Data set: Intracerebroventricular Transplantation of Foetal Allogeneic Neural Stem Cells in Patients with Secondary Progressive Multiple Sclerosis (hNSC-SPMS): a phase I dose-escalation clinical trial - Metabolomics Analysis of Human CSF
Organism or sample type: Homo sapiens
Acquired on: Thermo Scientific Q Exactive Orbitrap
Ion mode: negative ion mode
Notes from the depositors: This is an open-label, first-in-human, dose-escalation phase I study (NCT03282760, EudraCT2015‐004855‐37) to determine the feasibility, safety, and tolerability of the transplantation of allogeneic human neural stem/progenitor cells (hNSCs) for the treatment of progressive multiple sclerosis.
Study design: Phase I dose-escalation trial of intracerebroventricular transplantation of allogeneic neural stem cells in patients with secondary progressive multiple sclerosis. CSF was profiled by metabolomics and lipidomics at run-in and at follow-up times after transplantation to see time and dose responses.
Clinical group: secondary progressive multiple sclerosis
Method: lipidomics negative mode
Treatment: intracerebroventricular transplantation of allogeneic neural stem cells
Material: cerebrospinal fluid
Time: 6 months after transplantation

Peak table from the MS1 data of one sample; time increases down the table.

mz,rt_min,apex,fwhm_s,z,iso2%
152.046,0.04,7.0e3,3,-,-
304.167,0.06,8.0e3,6,-,-
323.173,0.06,7.2e3,3,-,-
199.098,0.07,8.3e3,6,-,-
227.104,0.07,7.0e3,3,-,-
239.151,0.08,9.4e3,3,-,-
161.885,0.08,7.9e3,2,-,-
196.117,0.08,7.7e3,3,-,-
146.024,0.08,6.0e3,4,-,-
317.162,0.09,8.9e3,5,-,-
178.888,0.09,7.8e3,5,-,-
150.012,0.10,8.3e3,4,-,-
184.010,0.10,8.1e3,6,-,-
248.104,0.11,1.1e4,3,-,-
203.082,0.11,9.3e3,3,-,-
156.077,0.11,8.9e3,5,-,-
181.061,0.11,7.9e3,5,-,-
151.061,0.11,6.8e3,3,-,-
198.941,0.11,6.6e3,3,-,-
229.119,0.12,8.2e3,4,-,-
194.082,0.12,8.2e3,5,-,-
237.993,0.13,1.1e4,4,-,-
308.198,0.14,9.7e3,3,-,-
166.974,0.14,9.0e3,4,-,-
182.118,0.14,7.6e3,3,-,-
129.018,0.19,1.1e5,5,-,-
376.897,0.21,1.1e5,7,-,-
200.945,0.23,8.7e4,6,-,-
194.985,0.25,1.1e5,7,-,-
576.680,0.25,1.0e5,6,-,-
472.713,0.25,8.8e4,6,-,-
818.779,0.27,1.1e5,6,-,-
424.986,0.27,1.1e5,6,-,-
578.764,0.27,1.1e5,6,-,-
320.884,0.27,1.0e5,6,-,-
610.595,0.27,1.0e5,5,-,-
474.996,0.27,1.0e5,6,-,-
400.941,0.27,9.1e4,5,-,-
460.849,0.27,8.9e4,11,-,-
450.952,0.27,8.7e4,6,-,-
796.649,0.27,8.3e4,5,-,-
652.693,0.27,8.2e4,5,-,-
330.867,0.27,7.7e4,6,-,-
700.783,0.29,1.1e5,6,-,-
762.735,0.29,1.1e5,6,-,-
332.838,0.29,1.1e5,6,-,-
498.842,0.29,1.1e5,6,-,-
506.938,0.29,1.0e5,10,-,-
842.823,0.29,1.0e5,6,-,-
516.725,0.29,9.8e4,5,-,-
367.027,0.29,9.6e4,7,-,-
786.863,0.29,9.0e4,7,-,-
578.874,0.29,8.9e4,6,-,-
844.738,0.29,8.7e4,6,-,-
436.914,0.29,8.2e4,10,-,-
348.967,0.31,1.1e5,11,-,-
602.809,0.31,1.1e5,9,-,-
258.848,0.31,1.1e5,10,-,-
214.923,0.31,9.8e4,7,-,-
600.895,0.31,9.8e4,7,-,-
588.943,0.31,9.8e4,9,-,-
239.077,0.31,9.8e4,5,-,-
728.905,0.31,9.6e4,5,-,-
602.892,0.31,9.6e4,7,-,-
309.069,0.31,7.8e4,11,-,-
240.965,0.31,7.4e4,8,-,-
378.956,0.33,1.2e5,11,-,-
486.891,0.33,1.1e5,6,-,-
648.984,0.33,1.1e5,6,-,-
164.071,0.33,1.0e5,5,-,-
600.921,0.33,1.0e5,10,-,-
413.054,0.33,1.0e5,6,-,-
385.009,0.33,9.3e4,5,-,-
473.075,0.33,9.2e4,5,-,-
518.917,0.33,8.8e4,8,-,-
209.004,0.33,8.0e4,9,-,-
249.047,0.33,7.6e4,6,-,-
331.051,0.33,7.3e4,5,-,-
163.060,0.33,6.9e4,5,-,-
796.878,0.35,1.0e5,5,-,-
878.880,0.35,9.9e4,5,-,-
624.883,0.35,9.8e4,6,-,-
774.997,0.35,9.3e4,6,-,-
836.948,0.35,9.2e4,5,-,-
706.968,0.35,8.5e4,5,-,-
731.013,0.35,8.1e4,6,-,-
510.936,0.35,8.0e4,6,-,-
430.970,0.35,6.7e4,5,-,-
592.940,0.37,1.1e5,6,-,-
442.993,0.37,1.1e5,6,-,-
880.961,0.37,1.1e5,5,-,-
320.997,0.37,1.1e5,7,-,-
738.918,0.37,1.0e5,5,-,-
985.009,0.37,1.0e5,4,-,-
730.931,0.37,1.0e5,4,-,-
844.965,0.37,9.7e4,4,-,-
926.968,0.37,9.7e4,4,-,-
860.996,0.37,9.6e4,4,-,-
706.886,0.37,9.5e4,5,-,-
984.929,0.37,9.5e4,3,-,-
754.977,0.37,9.4e4,4,-,-
674.943,0.37,9.1e4,5,-,-
619.020,0.37,8.3e4,5,-,-
688.919,0.37,7.5e4,3,-,-
500.952,0.37,5.9e4,4,-,-
426.961,0.40,1.1e5,5,-,-
262.929,0.40,1.0e5,7,-,-
396.972,0.40,9.9e4,7,-,-
127.000,0.40,9.6e4,11,-,-
516.952,0.40,9.2e4,3,-,-
204.970,0.40,9.1e4,4,-,-
224.934,0.40,8.8e4,6,-,-
560.978,0.40,8.3e4,6,-,-
642.982,0.40,8.1e4,5,-,-
344.958,0.40,8.0e4,4,-,-
227.101,0.40,7.3e4,8,-,-
360.990,0.40,6.6e4,5,-,-
141.190,0.40,6.3e4,5,-,-
638.947,0.40,5.5e4,3,-,-
255.108,0.40,4.9e4,10,-,-
156.990,0.40,4.7e4,5,-,-
434.949,0.41,8.8e4,5,-,-
222.124,0.41,6.2e4,64,-,-
478.975,0.41,6.1e4,4,-,-
352.946,0.41,6.0e4,3,-,-
314.969,0.41,5.7e4,4,-,-
548.957,0.41,5.3e4,4,-,-
413.004,0.41,5.2e4,5,-,-
204.114,0.41,5.1e4,76,-,-
157.097,0.41,4.5e4,45,-,-
249.023,0.41,4.4e4,3,-,-
153.066,0.41,4.0e4,65,-,-
182.093,0.41,3.7e4,43,-,-
422.991,0.41,3.2e4,7,-,-
146.024,0.42,5.4e4,6,-,-
552.999,0.42,4.7e4,3,-,-
151.050,0.42,4.1e4,59,-,-
196.109,0.42,3.5e4,45,-,-
231.090,0.42,2.8e4,7,-,-
470.998,0.42,2.8e4,4,-,-
224.032,0.42,9.3e4,6,-,-
176.082,0.42,7.6e4,64,-,-
242.176,0.42,7.5e4,6,-,-
311.090,0.42,7.2e4,4,-,-
173.104,0.42,5.8e4,9,-,-
381.010,0.42,5.4e4,12,-,-
463.012,0.42,4.8e4,9,-,-
194.093,0.42,4.3e4,44,-,-
263.095,0.42,3.7e4,10,-,-
125.071,0.42,3.3e4,54,-,-
231.125,0.42,3.3e4,42,-,-
226.007,0.42,3.0e4,12,-,-
151.039,0.42,2.7e4,4,-,-
232.965,0.42,2.7e4,2,-,-
717.005,0.42,2.7e4,2,-,-
481.983,0.42,2.1e4,9,-,-
340.987,0.42,1.9e4,6,-,-
170.073,0.43,6.0e4,4,-,-
145.097,0.43,5.5e4,12,-,-
202.098,0.43,4.9e4,59,-,-
529.038,0.43,4.1e4,8,-,-
215.093,0.43,3.1e4,38,-,-
192.077,0.43,2.8e4,43,-,-
219.125,0.43,2.7e4,52,-,-
249.136,0.43,2.6e4,48,-,-
168.077,0.43,2.4e4,35,-,-
611.041,0.43,2.2e4,5,-,-
289.167,0.43,2.1e4,35,-,-
480.985,0.43,2.1e4,7,-,-
171.077,0.43,2.0e4,9,-,-
543.120,0.43,1.8e4,12,-,-
258.984,0.44,2.3e4,5,-,-
218.093,0.44,2.2e4,41,-,-
226.120,0.44,1.9e4,41,-,-
166.098,0.45,4.3e4,54,-,-
262.156,0.45,4.2e4,76,-,-
284.030,0.45,3.1e4,23,-,-
262.098,0.45,2.9e4,11,-,-
285.026,0.45,2.8e4,22,-,-
287.152,0.45,2.2e4,31,-,-
302.917,0.45,1.9e4,6,-,-
259.083,0.45,1.9e4,9,-,-
255.172,0.46,1.3e4,2,-,-
140.082,0.46,1.9e4,48,-,-
185.082,0.46,1.6e4,35,-,-
299.006,0.47,7.6e4,21,-,-
163.060,0.47,2.3e4,27,-,-
291.147,0.47,1.3e4,10,-,-
337.236,0.48,1.4e4,14,-,-
239.077,0.48,1.2e4,3,-,-
161.082,0.48,1.1e4,7,-,-
158.938,0.49,3.7e4,58,-,-
176.980,0.49,3.7e4,7,-,-
157.051,0.49,2.5e4,44,-,-
241.063,0.49,1.1e4,11,-,-
217.109,0.49,4.7e4,49,-,-
178.978,0.49,1.5e4,4,-,-
174.066,0.50,3.6e4,43,-,-
262.102,0.50,3.1e4,11,-,-
321.120,0.50,2.5e4,10,-,-
317.977,0.50,2.5e4,16,-,-
138.019,0.50,1.3e4,8,-,-
135.055,0.51,2.9e4,64,-,-
227.094,0.51,1.3e4,35,-,-
262.120,0.51,1.1e4,12,-,-
224.140,0.51,4.1e4,83,-,-
197.093,0.51,3.6e4,77,-,-
186.067,0.51,1.2e4,3,-,-
263.140,0.51,1.2e4,37,-,-
247.044,0.51,1.1e4,4,-,-
282.995,0.51,1.1e4,10,-,-
150.988,0.52,7.5e4,6,-,-
164.818,0.52,2.3e4,3,-,-
218.129,0.52,1.8e4,39,-,-
222.679,0.52,1.8e4,7,-,-
317.037,0.52,1.1e4,11,-,-
225.062,0.53,9.2e4,8,-,-
209.067,0.53,4.4e4,9,-,-
165.261,0.53,3.0e4,3,-,-
251.151,0.53,1.7e4,38,-,-
134.035,0.53,1.7e4,55,-,-
227.022,0.53,1.5e4,13,-,-
326.926,0.53,1.5e4,5,-,-
294.183,0.53,1.3e4,38,-,-
282.146,0.53,1.2e4,4,-,-
228.114,0.53,1.2e4,35,-,-
207.088,0.53,1.1e4,34,-,-
217.098,0.53,1.1e4,35,-,-
478.975,0.53,1.0e4,7,-,-
304.167,0.53,1.0e4,10,-,-
243.135,0.53,9.1e3,5,-,-
167.082,0.54,6.8e4,57,-,-
242.038,0.54,3.2e4,10,-,-
223.375,0.54,2.6e4,5,-,-
152.967,0.54,2.3e4,7,-,-
247.031,0.54,2.0e4,6,-,-
164.820,0.54,1.9e4,3,-,-
168.036,0.54,1.4e4,4,-,-
310.931,0.54,1.3e4,3,-,-
221.093,0.54,1.0e4,5,-,-
305.031,0.54,5.3e4,8,-,-
243.036,0.54,2.6e4,8,-,-
226.029,0.54,1.3e4,14,-,-
139.050,0.55,1.5e4,48,-,-
290.151,0.55,1.2e4,17,-,-
209.104,0.55,1.1e4,30,-,-
320.198,0.55,1.1e4,7,-,-
272.141,0.55,1.0e4,8,-,-
303.183,0.55,9.4e3,7,-,-
293.176,0.56,1.0e4,3,-,-
374.046,0.56,8.9e3,17,-,-
203.082,0.56,8.8e3,8,-,-
181.035,0.57,3.1e4,14,-,-
241.119,0.57,1.4e4,37,-,-
194.129,0.58,1.1e4,32,-,-
191.118,0.58,1.1e4,7,-,-
324.193,0.58,1.1e4,5,-,-
508.121,0.58,9.4e3,9,-,-
182.118,0.58,9.0e3,8,-,-
257.141,0.58,8.7e3,3,-,-
138.074,0.58,8.4e3,2,-,-
189.124,0.59,1.1e4,26,-,-
552.999,0.59,1.1e4,3,-,-
201.124,0.59,7.8e3,3,-,-
143.107,0.59,2.9e4,126,-,-
204.940,0.59,1.1e4,32,-,-
133.051,0.59,8.1e3,5,-,-
281.249,0.60,1.2e4,14,-,-
560.978,0.60,1.1e4,7,-,-
466.112,0.60,8.6e3,6,-,-
129.055,0.60,8.3e3,5,-,-
333.194,0.60,8.1e3,3,-,-
253.120,0.61,9.0e3,4,-,-
319.178,0.61,8.7e3,13,-,-
307.959,0.61,9.6e3,8,-,-
237.144,0.63,9.2e3,4,-,-
148.087,0.63,7.5e3,4,-,-
179.082,0.64,4.9e4,58,-,-
138.066,0.64,1.4e4,50,-,-
165.085,0.64,9.5e3,26,-,-
133.040,0.64,2.1e4,52,-,-
281.151,0.64,1.2e4,32,-,-
314.969,0.64,1.1e4,3,-,-
186.067,0.64,1.0e4,20,-,-
173.092,0.64,1.0e4,13,-,-
203.947,0.64,8.5e3,4,-,-
189.066,0.64,8.4e3,5,-,-
210.088,0.64,7.3e3,3,-,-
302.162,0.65,1.1e4,11,-,-
198.124,0.65,1.7e4,52,-,-
186.078,0.65,9.8e3,13,-,-
230.093,0.65,8.8e3,2,-,-
223.376,0.66,1.2e4,3,-,-
198.077,0.66,1.0e4,21,-,-
194.082,0.66,9.0e3,3,-,-
214.189,0.66,8.8e3,4,-,-
150.074,0.66,8.1e3,3,-,-
213.124,0.67,2.3e4,43,-,-
207.077,0.67,1.0e4,6,-,-
163.050,0.67,8.7e3,9,-,-
128.034,0.67,7.6e3,5,-,-
131.035,0.68,1.5e4,42,-,-
178.087,0.68,1.1e4,13,-,-
235.109,0.68,1.4e4,24,-,-
232.155,0.68,8.7e3,11,-,-
247.145,0.68,8.7e3,8,-,-
214.108,0.69,1.2e4,28,-,-
190.062,0.69,9.1e3,18,-,-
315.193,0.69,8.2e3,5,-,-
149.060,0.69,7.8e3,4,-,-
351.016,0.70,9.6e3,7,-,-
270.216,0.70,9.5e3,5,-,-
246.136,0.70,9.4e3,2,-,-
265.131,0.70,9.1e3,11,-,-
146.024,0.70,8.8e3,24,-,-
226.156,0.71,1.0e4,22,-,-
304.167,0.71,9.1e3,3,-,-
215.140,0.71,8.3e3,8,-,-
271.120,0.71,7.8e3,3,-,-
281.187,0.72,1.0e4,10,-,-
208.098,0.72,9.2e3,7,-,-
272.151,0.72,8.6e3,6,-,-
161.893,0.73,3.6e4,43,-,-
288.147,0.73,1.1e4,14,-,-
200.093,0.73,9.0e3,8,-,-
257.240,0.73,8.8e3,4,-,-
252.172,0.73,8.4e3,4,-,-
308.198,0.73,8.2e3,4,-,-
293.162,0.73,1.1e4,18,-,-
291.147,0.73,1.1e4,25,-,-
151.070,0.73,1.0e4,24,-,-
264.952,0.74,1.9e4,37,-,-
282.146,0.74,1.1e4,31,-,-
324.193,0.74,1.0e4,7,-,-
271.167,0.74,1.0e4,12,-,-
522.084,0.74,1.0e4,3,-,-
276.147,0.74,7.0e3,3,-,-
162.893,0.75,8.3e4,44,-,-
205.109,0.75,4.3e4,49,-,-
146.071,0.75,3.1e4,46,-,-
265.167,0.75,1.2e4,34,-,-
255.125,0.75,8.0e3,5,-,-
307.178,0.75,7.3e3,3,-,-
172.051,0.75,7.2e3,6,-,-
160.892,0.75,6.4e4,47,-,-
158.892,0.75,3.6e4,46,-,-
164.895,0.75,3.5e4,48,-,-
201.124,0.76,1.0e4,8,-,-
237.161,0.76,8.8e3,3,-,-
159.067,0.77,2.6e4,45,-,-
253.120,0.77,1.1e4,8,-,-
204.124,0.77,8.3e3,3,-,-
181.061,0.77,7.6e3,5,-,-
198.059,0.78,6.3e4,15,1,-
232.120,0.78,1.2e4,31,-,-
148.087,0.78,7.2e3,4,-,-
230.130,0.78,1.1e4,17,-,-
257.141,0.78,1.1e4,13,-,-
270.216,0.78,8.8e3,3,-,-
135.044,0.78,8.4e3,8,-,-
238.892,0.78,7.8e3,9,-,-
164.082,0.79,1.0e5,58,-,-
163.087,0.79,7.7e4,56,-,-
165.066,0.79,4.3e4,46,-,-
127.086,0.79,4.2e4,53,-,-
216.089,0.79,9.6e3,2,-,-
299.151,0.79,9.4e3,6,-,-
303.147,0.79,9.3e3,4,-,-
182.101,0.79,9.1e3,9,-,-
156.077,0.79,9.0e3,9,-,-
130.086,0.79,9.0e3,6,-,-
288.182,0.79,8.9e3,12,-,-
203.082,0.79,8.8e3,5,-,-
291.183,0.79,7.3e3,5,-,-
171.027,0.79,7.2e3,4,-,-
266.151,0.79,2.4e4,60,-,-
230.104,0.79,1.3e4,36,-,-
265.131,0.79,1.1e4,17,-,-
219.088,0.79,1.0e4,32,-,-
172.051,0.79,8.8e3,4,-,-
172.062,0.79,8.6e3,7,-,-
285.136,0.80,9.7e3,5,-,-
142.050,0.80,9.5e3,17,-,-
327.193,0.80,9.2e3,10,-,-
222.088,0.81,9.9e3,13,-,-
303.183,0.82,9.5e3,5,-,-
169.086,0.82,9.4e3,22,-,-
230.093,0.82,7.5e3,2,-,-
154.098,0.83,2.8e4,59,-,-
168.113,0.83,1.9e4,43,-,-
215.140,0.83,9.5e3,2,-,-
246.136,0.83,9.1e3,16,-,-
161.071,0.84,3.9e4,61,-,-
191.093,0.84,3.4e4,45,-,-
178.061,0.84,1.5e4,51,-,-
256.120,0.84,1.4e4,37,-,-
307.178,0.84,9.5e3,3,-,-
192.958,0.84,8.7e3,9,-,-
277.156,0.84,7.9e3,6,-,-
351.016,0.84,7.5e3,4,-,-
